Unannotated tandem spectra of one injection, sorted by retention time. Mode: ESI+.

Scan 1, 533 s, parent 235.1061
(111.053 22) / (151.039 58) / (152.042 2) / (235.106 100)

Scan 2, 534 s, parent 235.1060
(111.053 18) / (151.039 46) / (152.042 2) / (235.106 100)

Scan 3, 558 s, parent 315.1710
(114.961 3) / (115.967 2) / (153.102 3) / (154.108 42) / (155.112 3) /
(170.085 76) / (171.089 6) / (181.086 2) / (186.165 4) / (315.171 100)

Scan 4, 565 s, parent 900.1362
(132.101 9) / (184.073 7) / (190.106 7) / (192.122 3) / (248.149 3) /
(264.143 3) / (320.169 7) / (360.199 4) / (387.225 3) / (400.231 11) /
(440.263 5) / (478.277 3) / (494.308 7) / (572.356 100) / (573.363 4) /
(574.371 86) / (576.387 9) / (608.332 10) / (610.347 7) / (700.267 3) /
(736.242 11) / (738.261 7)

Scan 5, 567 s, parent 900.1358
(104.107 3) / (132.102 6) / (184.073 8) / (190.107 7) / (248.149 3) /
(264.144 4) / (320.170 8) / (360.202 5) / (387.223 3) / (400.231 8) /
(440.263 4) / (494.309 9) / (504.291 3) / (572.356 100) / (573.368 5) /
(574.372 93) / (576.388 8) / (608.334 10) / (610.347 7) / (700.260 3) /
(736.243 11) / (738.255 5)

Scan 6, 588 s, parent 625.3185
(125.096 3) / (139.076 3) / (143.070 3) / (157.085 3) / (184.072 6) /
(189.111 7) / (197.078 10) / (203.128 5) / (211.094 10) / (225.110 11) /
(401.216 6) / (415.230 5) / (423.197 70) / (425.323 3) / (429.245 5) /
(437.213 70) / (451.229 83) / (451.299 13) / (465.243 10) / (484.367 3) /
(497.281 5) / (625.313 100)

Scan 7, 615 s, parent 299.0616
(85.101 53) / (95.086 62) / (109.936 41) / (159.116 40) / (173.097 37) /
(173.133 41) / (197.133 63) / (199.077 36) / (201.112 37) / (211.149 62) /
(213.128 72) / (229.123 75) / (239.145 73) / (239.180 40) / (243.140 51) /
(253.120 35) / (253.196 61) / (257.155 83) / (271.207 42) / (281.155 68) /
(281.191 100) / (284.120 47)

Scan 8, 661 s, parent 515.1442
(109.100 14) / (193.100 7) / (221.096 16) / (259.111 8) / (263.107 14) /
(277.121 28) / (278.129 7) / (299.142 9) / (305.153 17) / (313.159 9) /
(317.154 10) / (318.159 12) / (319.167 9) / (331.168 10) / (345.183 7) /
(345.220 8) / (355.205 12) / (369.220 7) / (373.215 31) / (387.231 51) /
(388.238 99) / (515.142 100)

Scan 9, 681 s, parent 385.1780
(384.137 2) / (384.325 1) / (385.142 14) / (385.178 100) / (385.215 1) /
(385.251 2) / (385.291 20)

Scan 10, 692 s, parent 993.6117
(110.840 2) / (147.065 2) / (149.184 2) / (160.172 2) / (163.979 2) /
(182.841 2) / (201.112 3) / (263.024 2) / (313.237 10) / (415.165 2) /
(476.035 2) / (481.276 22) / (482.280 4) / (523.871 2) / (535.321 22) /
(536.322 4) / (653.089 2) / (681.383 11) / (682.375 4) / (735.429 7) /
(881.470 3) / (993.608 100)

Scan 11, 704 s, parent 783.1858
(51.933 1) / (53.026 1) / (59.963 1) / (77.097 1) / (86.908 2) /
(87.019 5) / (96.860 1) / (105.138 1) / (125.875 1) / (182.049 1) /
(198.973 2) / (203.115 1) / (212.172 1) / (221.049 1) / (479.333 1) /
(555.214 4) / (783.183 100)

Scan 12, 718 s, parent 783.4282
(87.047 2) / (270.985 10) / (273.179 9) / (329.027 5) / (555.218 100) /
(556.222 19) / (783.426 47)

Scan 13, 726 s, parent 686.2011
(91.057 46) / (114.073 10) / (149.044 16) / (167.055 31) / (221.083 10) /
(223.063 14) / (225.042 33) / (226.042 10) / (239.094 48) / (240.094 11) /
(241.090 20) / (285.009 16) / (299.060 33) / (301.058 12) / (303.018 10) /
(355.068 39) / (356.071 16) / (357.066 36) / (359.027 91) / (360.027 49) /
(361.025 100) / (431.086 11)

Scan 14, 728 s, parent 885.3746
(203.052 2) / (211.205 3) / (285.241 12) / (309.239 2) / (447.293 3) /
(469.275 100) / (469.332 2) / (493.275 32) / (495.291 6) / (547.235 4) /
(583.248 4) / (721.482 100) / (721.589 4) / (721.649 3) / (723.499 20)

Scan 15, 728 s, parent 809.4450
(89.937 4) / (270.985 16) / (273.179 7) / (299.194 8) / (329.027 8) /
(453.279 2) / (555.219 100) / (555.337 3) / (556.224 6) / (581.235 56) /
(582.230 4) / (809.442 83)

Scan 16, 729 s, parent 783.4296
(270.985 12) / (273.179 9) / (288.996 2) / (329.027 5) / (555.219 100) /
(556.222 26) / (557.221 6) / (783.427 47)

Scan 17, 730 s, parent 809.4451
(89.937 3) / (230.992 2) / (270.985 18) / (273.179 6) / (288.995 3) /
(299.194 9) / (329.026 12) / (555.218 100) / (556.222 17) / (581.234 58) /
(582.237 13) / (809.440 67)

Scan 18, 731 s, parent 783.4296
(270.985 12) / (273.179 9) / (288.995 2) / (329.027 5) / (555.219 100) /
(556.222 27) / (557.220 5) / (783.427 47)

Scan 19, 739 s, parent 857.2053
(95.861 1) / (97.872 1) / (101.912 1) / (122.032 1) / (154.965 1) /
(168.997 1) / (181.982 1) / (202.044 1) / (341.199 1) / (341.943 1) /
(521.693 1) / (528.461 1) / (545.375 1) / (583.249 1) / (596.039 1) /
(618.411 1) / (666.117 1) / (712.953 1) / (857.202 100)

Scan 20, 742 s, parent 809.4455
(89.937 4) / (270.985 17) / (273.179 7) / (288.995 3) / (299.195 8) /
(329.027 10) / (453.282 2) / (555.219 100) / (556.216 5) / (581.234 62) /
(582.237 5) / (583.248 2) / (809.442 75)

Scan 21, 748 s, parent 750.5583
(61.030 3) / (71.085 4) / (85.100 5) / (86.981 3) / (97.082 3) /
(111.932 3) / (121.900 3) / (168.984 3) / (253.250 3) / (289.689 2) /
(304.736 2) / (327.077 23) / (332.851 2) / (348.120 2) / (376.017 3) /
(381.833 3) / (413.675 3) / (453.217 70) / (579.357 100) / (705.497 63) /
(730.265 3) / (734.305 3)

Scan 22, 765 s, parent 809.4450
(89.937 4) / (230.992 4) / (270.985 25) / (273.179 12) / (288.995 4) /
(299.195 14) / (329.026 13) / (453.277 2) / (521.074 3) / (553.196 3) /
(555.218 100) / (556.216 6) / (581.234 88) / (582.232 6) / (809.441 89)

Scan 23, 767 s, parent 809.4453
(89.937 6) / (172.871 2) / (221.827 2) / (270.985 16) / (273.180 8) /
(288.995 6) / (294.180 2) / (299.194 12) / (329.027 12) / (530.209 2) /
(555.219 100) / (555.300 2) / (581.235 84) / (597.041 2) / (809.442 96)

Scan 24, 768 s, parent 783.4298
(270.985 11) / (273.179 10) / (285.241 4) / (286.245 2) / (329.025 6) /
(527.331 2) / (555.218 100) / (556.222 2) / (783.427 38)

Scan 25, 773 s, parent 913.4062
(79.979 2) / (95.125 3) / (106.937 3) / (116.060 3) / (182.012 3) /
(211.206 3) / (260.087 3) / (285.241 12) / (335.211 3) / (399.231 3) /
(443.913 3) / (469.275 85) / (493.275 4) / (497.304 11) / (521.305 19) /
(523.319 7) / (611.521 3) / (720.496 3) / (749.514 100) / (751.530 23)

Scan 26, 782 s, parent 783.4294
(87.046 3) / (270.985 10) / (273.179 11) / (288.998 2) / (329.025 6) /
(555.219 100) / (783.427 36)

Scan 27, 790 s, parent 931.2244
(74.935 1) / (92.029 1) / (98.894 1) / (100.857 1) / (104.875 1) /
(111.974 1) / (230.210 1) / (255.077 1) / (270.927 1) / (318.047 1) /
(373.244 1) / (373.289 1) / (378.270 1) / (517.601 1) / (518.581 1) /
(592.109 1) / (680.643 1) / (719.009 1) / (931.221 100)

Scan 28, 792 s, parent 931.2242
(67.019 3) / (81.992 3) / (109.073 3) / (125.879 4) / (175.075 3) /
(207.902 3) / (434.813 3) / (495.174 3) / (543.691 4) / (544.438 3) /
(554.923 3) / (592.575 5) / (620.758 3) / (628.391 3) / (700.944 3) /
(924.323 3) / (931.221 100)

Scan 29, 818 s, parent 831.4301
(114.982 2) / (270.986 21) / (273.179 8) / (288.994 4) / (321.179 10) /
(323.038 2) / (329.027 11) / (453.217 3) / (555.219 100) / (556.222 5) /
(603.219 75) / (604.225 2) / (831.426 88)

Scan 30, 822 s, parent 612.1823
(91.057 74) / (114.073 17) / (149.044 16) / (167.055 40) / (221.083 16) /
(239.094 68) / (240.095 23) / (241.091 32) / (268.977 13) / (285.009 35) /
(286.009 17) / (287.008 30) / (299.061 51) / (300.061 23) / (301.058 43) /
(303.019 19) / (305.018 15) / (355.069 61) / (356.070 39) / (357.067 100) /
(375.077 16) / (420.992 28)

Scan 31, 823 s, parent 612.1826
(91.057 41) / (114.073 11) / (149.044 11) / (167.055 29) / (221.083 13) /
(239.094 52) / (240.095 15) / (241.091 21) / (285.008 23) / (286.009 11) /
(287.008 18) / (299.061 36) / (300.061 15) / (301.058 31) / (303.019 11) /
(305.017 10) / (355.068 62) / (356.069 39) / (357.067 100) / (373.078 9) /
(375.077 15) / (420.991 18)

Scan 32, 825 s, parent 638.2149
(65.890 4) / (81.061 3) / (90.920 4) / (148.002 4) / (162.862 3) /
(283.262 95) / (311.293 100) / (322.395 3) / (377.048 6) / (416.240 6) /
(416.857 3) / (420.209 3) / (526.567 3)

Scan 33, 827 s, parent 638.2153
(58.012 4) / (58.086 4) / (59.956 6) / (62.000 4) / (98.052 4) /
(137.165 4) / (148.004 9) / (159.802 3) / (239.262 4) / (252.995 6) /
(260.989 5) / (283.262 94) / (311.294 100) / (344.118 4) / (371.819 4) /
(514.581 4) / (588.013 4) / (620.492 4)

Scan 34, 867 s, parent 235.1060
(111.053 19) / (113.963 2) / (131.974 2) / (147.080 2) / (151.038 52) /
(151.075 2) / (161.096 2) / (161.132 2) / (175.073 3) / (175.111 3) /
(175.147 1) / (179.106 2) / (189.091 3) / (189.127 3) / (193.085 2) /
(193.122 2) / (207.101 2) / (211.927 1) / (217.085 3) / (217.122 3) /
(235.105 100)

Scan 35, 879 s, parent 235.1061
(111.053 17) / (147.116 2) / (151.038 46) / (151.075 2) / (161.095 1) /
(175.074 3) / (175.111 3) / (175.148 1) / (177.091 1) / (179.069 1) /
(179.106 3) / (189.090 3) / (189.127 2) / (193.085 2) / (193.121 2) /
(207.101 2) / (207.136 2) / (211.926 2) / (217.085 2) / (217.120 4) /
(217.156 1) / (235.105 100)

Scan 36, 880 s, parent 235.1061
(111.053 16) / (113.962 2) / (131.972 2) / (147.079 2) / (147.116 1) /
(151.038 47) / (175.074 2) / (175.112 3) / (177.089 1) / (179.068 1) /
(179.105 2) / (189.090 3) / (189.126 2) / (193.085 1) / (203.068 1) /
(207.098 1) / (207.116 1) / (217.085 2) / (217.122 4) / (235.104 100)

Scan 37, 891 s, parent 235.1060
(111.053 15) / (123.081 1) / (133.101 2) / (145.101 2) / (147.081 1) /
(149.059 1) / (151.038 50) / (161.096 2) / (161.132 2) / (175.074 3) /
(175.112 3) / (175.149 1) / (179.107 2) / (189.091 2) / (189.127 3) /
(193.121 2) / (207.138 1) / (211.927 1) / (217.087 3) / (217.121 6) /
(217.159 2) / (235.106 100)

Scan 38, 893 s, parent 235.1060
(111.053 17) / (113.964 2) / (147.080 1) / (151.038 50) / (151.075 2) /
(161.061 1) / (161.096 1) / (165.092 2) / (175.076 2) / (175.112 3) /
(179.071 1) / (179.107 2) / (189.091 2) / (189.128 3) / (199.112 1) /
(207.055 1) / (207.101 1) / (217.086 2) / (217.121 5) / (217.158 2) /
(233.110 1) / (235.107 100)

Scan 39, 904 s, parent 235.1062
(111.053 18) / (137.060 1) / (147.080 1) / (147.117 2) / (151.038 49) /
(151.075 1) / (161.096 2) / (161.132 1) / (165.056 1) / (175.075 3) /
(175.111 3) / (175.148 1) / (179.106 4) / (189.091 2) / (189.127 2) /
(193.086 1) / (193.123 2) / (199.074 1) / (207.101 1) / (217.086 2) /
(217.122 4) / (235.106 100)

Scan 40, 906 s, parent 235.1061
(101.901 1) / (111.053 16) / (112.842 1) / (131.086 1) / (147.081 2) /
(151.038 50) / (161.095 2) / (165.091 2) / (175.075 3) / (175.111 3) /
(175.146 1) / (177.090 1) / (179.106 3) / (189.090 1) / (189.127 2) /
(193.085 2) / (193.121 2) / (207.102 3) / (217.086 2) / (217.122 4) /
(217.158 2) / (235.105 100)

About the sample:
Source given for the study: environmental samples
Instrument: LTQ Orbitrap Elite
Sample: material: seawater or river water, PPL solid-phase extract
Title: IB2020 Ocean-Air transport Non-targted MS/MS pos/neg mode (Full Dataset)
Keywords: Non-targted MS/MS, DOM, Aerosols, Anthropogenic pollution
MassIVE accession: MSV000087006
